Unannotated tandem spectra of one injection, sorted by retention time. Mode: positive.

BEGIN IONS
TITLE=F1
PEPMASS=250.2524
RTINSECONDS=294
250.251 100
END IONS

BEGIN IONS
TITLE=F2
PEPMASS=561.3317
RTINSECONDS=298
133.100 25
171.141 100
172.101 26
213.116 37
227.124 42
231.129 40
355.216 45
365.182 26
373.220 33
397.223 29
415.222 36
543.316 42
558.378 31
561.335 54
END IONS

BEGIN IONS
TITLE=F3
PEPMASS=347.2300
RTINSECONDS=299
109.110 21
121.101 19
205.126 12
226.217 17
239.150 14
256.269 19
262.037 15
287.181 12
296.126 17
304.222 3
307.120 19
328.255 9
329.164 11
347.227 100
END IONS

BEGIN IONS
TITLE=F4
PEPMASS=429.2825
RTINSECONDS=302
199.128 7
239.221 7
241.144 5
254.246 100
255.242 12
255.253 12
263.091 5
298.272 91
299.282 12
311.205 6
358.223 6
365.161 7
427.128 6
429.283 59
END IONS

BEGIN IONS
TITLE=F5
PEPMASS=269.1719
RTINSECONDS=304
125.095 21
149.132 21
211.134 22
211.210 15
227.090 30
229.221 48
247.221 27
251.202 14
267.192 20
269.176 100
END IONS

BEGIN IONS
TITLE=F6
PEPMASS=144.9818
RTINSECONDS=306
103.956 10
104.959 9
121.967 100
122.967 11
131.967 10
144.980 53
END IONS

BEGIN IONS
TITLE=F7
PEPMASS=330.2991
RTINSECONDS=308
87.057 15
101.063 12
148.988 100
166.999 11
254.245 30
264.264 16
266.251 13
279.047 14
293.266 11
294.277 82
295.270 32
312.291 17
313.290 11
330.297 66
END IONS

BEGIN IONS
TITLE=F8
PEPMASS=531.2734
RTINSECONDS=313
95.083 10
118.090 16
119.085 100
120.091 25
161.098 12
169.098 11
173.114 13
180.071 11
181.099 14
203.112 14
307.112 18
397.195 12
415.212 20
531.272 57
END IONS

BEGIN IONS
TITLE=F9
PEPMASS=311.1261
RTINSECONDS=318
133.061 13
165.124 18
169.122 18
229.290 5
237.147 9
249.220 32
251.149 16
252.202 15
277.214 11
279.228 13
291.193 13
292.202 10
295.189 17
311.127 100
END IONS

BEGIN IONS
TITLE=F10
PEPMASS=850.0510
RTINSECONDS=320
227.924 9
245.934 5
297.934 5
299.930 8
372.270 5
543.961 10
563.961 8
655.972 5
675.972 15
676.022 7
807.995 100
809.007 13
848.492 8
850.053 34
END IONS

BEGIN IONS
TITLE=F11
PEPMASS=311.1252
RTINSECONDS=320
113.099 27
133.099 15
142.931 25
151.151 23
152.079 18
169.117 19
173.120 18
185.051 20
193.130 10
229.198 22
277.215 24
294.214 20
309.201 11
311.125 100
END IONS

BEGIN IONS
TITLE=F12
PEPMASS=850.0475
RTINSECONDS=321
225.936 10
236.965 6
268.262 6
299.923 10
319.931 6
337.954 6
339.939 14
655.990 6
675.977 7
808.001 100
809.001 17
809.996 6
847.546 7
850.047 33
END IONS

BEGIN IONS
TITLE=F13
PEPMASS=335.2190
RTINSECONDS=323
163.144 13
216.113 8
223.093 9
260.123 13
271.231 9
273.138 9
279.157 13
291.221 7
305.889 4
311.151 10
317.174 8
317.201 9
333.208 10
335.218 100
END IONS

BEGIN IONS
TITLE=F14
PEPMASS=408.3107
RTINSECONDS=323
123.083 14
129.091 12
147.114 11
149.096 13
161.100 12
211.135 11
223.136 11
241.197 14
271.145 11
311.262 12
321.266 12
348.287 20
359.148 11
408.314 100
END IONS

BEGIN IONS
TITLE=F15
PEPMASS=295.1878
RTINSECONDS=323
100.083 26
111.115 16
123.075 25
135.113 22
153.130 45
161.131 20
162.140 16
177.163 15
213.125 20
219.207 15
244.210 15
277.200 15
293.206 16
295.185 100
END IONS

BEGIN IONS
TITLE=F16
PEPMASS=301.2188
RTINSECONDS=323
95.087 13
111.079 11
142.065 14
171.107 8
240.233 21
242.117 9
265.173 8
268.162 9
268.268 20
269.261 18
273.106 11
282.277 33
299.303 15
301.218 100
END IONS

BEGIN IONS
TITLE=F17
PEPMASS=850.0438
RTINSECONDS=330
123.079 12
291.163 14
299.925 19
314.996 10
334.127 11
399.116 10
406.230 9
431.952 11
647.315 12
675.990 32
695.973 11
808.003 100
809.024 36
850.056 32
END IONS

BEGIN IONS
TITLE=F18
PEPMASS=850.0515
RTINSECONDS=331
171.118 6
245.939 10
337.199 6
395.211 5
431.955 8
441.981 6
543.944 5
655.977 10
675.967 10
808.002 100
808.995 11
809.994 5
810.036 5
850.060 36
END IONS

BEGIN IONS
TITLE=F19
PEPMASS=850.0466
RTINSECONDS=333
249.087 7
265.141 8
299.067 6
299.930 7
305.136 6
359.951 6
655.976 13
675.418 6
675.980 13
808.000 100
809.013 15
810.044 6
848.498 8
850.051 47
END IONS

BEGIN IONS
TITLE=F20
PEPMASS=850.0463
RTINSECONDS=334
252.161 8
282.275 8
300.283 7
320.924 8
431.946 8
471.963 9
511.330 7
543.942 8
675.979 21
693.997 8
808.005 100
809.009 16
848.415 7
850.037 24
END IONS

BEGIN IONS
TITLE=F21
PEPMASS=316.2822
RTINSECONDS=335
97.104 14
106.085 12
125.097 17
133.082 11
149.057 19
152.112 12
161.093 13
181.117 13
255.231 24
263.236 23
281.237 24
295.095 12
295.194 16
316.280 100
END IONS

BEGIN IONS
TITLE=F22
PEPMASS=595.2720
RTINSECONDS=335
121.107 26
252.273 24
260.158 28
265.253 25
279.122 22
282.279 23
293.238 34
300.288 24
334.208 22
357.200 24
369.232 24
575.372 26
593.327 23
595.271 100
END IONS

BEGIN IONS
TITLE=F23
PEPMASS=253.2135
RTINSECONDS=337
95.086 27
119.061 11
125.098 12
129.095 20
135.114 15
153.129 19
161.126 12
193.152 15
205.167 20
217.190 24
219.217 24
235.167 17
235.204 28
253.211 100
END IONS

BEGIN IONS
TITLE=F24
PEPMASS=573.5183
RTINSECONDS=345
125.094 3
133.089 4
266.292 3
272.224 4
282.275 2
284.292 17
285.295 6
294.202 3
302.304 100
303.195 3
303.309 20
304.309 3
571.339 2
END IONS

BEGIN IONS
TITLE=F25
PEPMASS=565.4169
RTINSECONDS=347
249.149 3
272.225 10
273.237 3
275.126 3
291.194 4
292.193 3
294.204 100
295.206 13
296.207 5
297.241 9
481.367 4
483.384 3
562.261 3
563.380 4
END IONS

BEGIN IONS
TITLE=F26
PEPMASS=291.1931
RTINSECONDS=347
87.054 12
95.050 12
121.094 16
123.077 11
135.075 11
149.050 9
161.130 8
225.072 11
231.208 11
242.244 6
248.202 11
257.221 10
289.222 11
291.192 100
END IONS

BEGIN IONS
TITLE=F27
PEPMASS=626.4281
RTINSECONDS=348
90.054 13
107.071 8
183.177 5
187.030 10
238.155 5
255.234 18
272.220 53
273.230 7
275.259 18
297.245 10
317.247 4
355.212 22
547.381 100
548.392 37
END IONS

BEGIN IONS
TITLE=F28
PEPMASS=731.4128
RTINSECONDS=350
107.070 3
239.159 4
263.141 4
276.275 4
289.159 4
297.239 100
298.240 14
377.197 38
378.201 18
379.193 4
381.317 3
397.242 3
635.434 11
636.430 8
END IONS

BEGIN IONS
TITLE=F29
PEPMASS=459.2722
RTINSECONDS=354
89.058 2
133.085 3
151.097 13
319.284 100
320.287 27
326.304 3
363.309 9
364.312 2
380.346 2
381.201 3
399.236 2
END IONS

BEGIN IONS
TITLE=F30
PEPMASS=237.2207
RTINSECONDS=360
109.103 13
110.102 13
125.126 9
137.130 8
191.103 13
219.208 46
237.224 100
END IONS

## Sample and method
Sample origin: Homo sapiens
MS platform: maXis
Preparation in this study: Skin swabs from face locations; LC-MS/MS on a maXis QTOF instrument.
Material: facial skin swab
Time: day 14, 88 hours after use
Treatment: Colgate facial cleanser
Project: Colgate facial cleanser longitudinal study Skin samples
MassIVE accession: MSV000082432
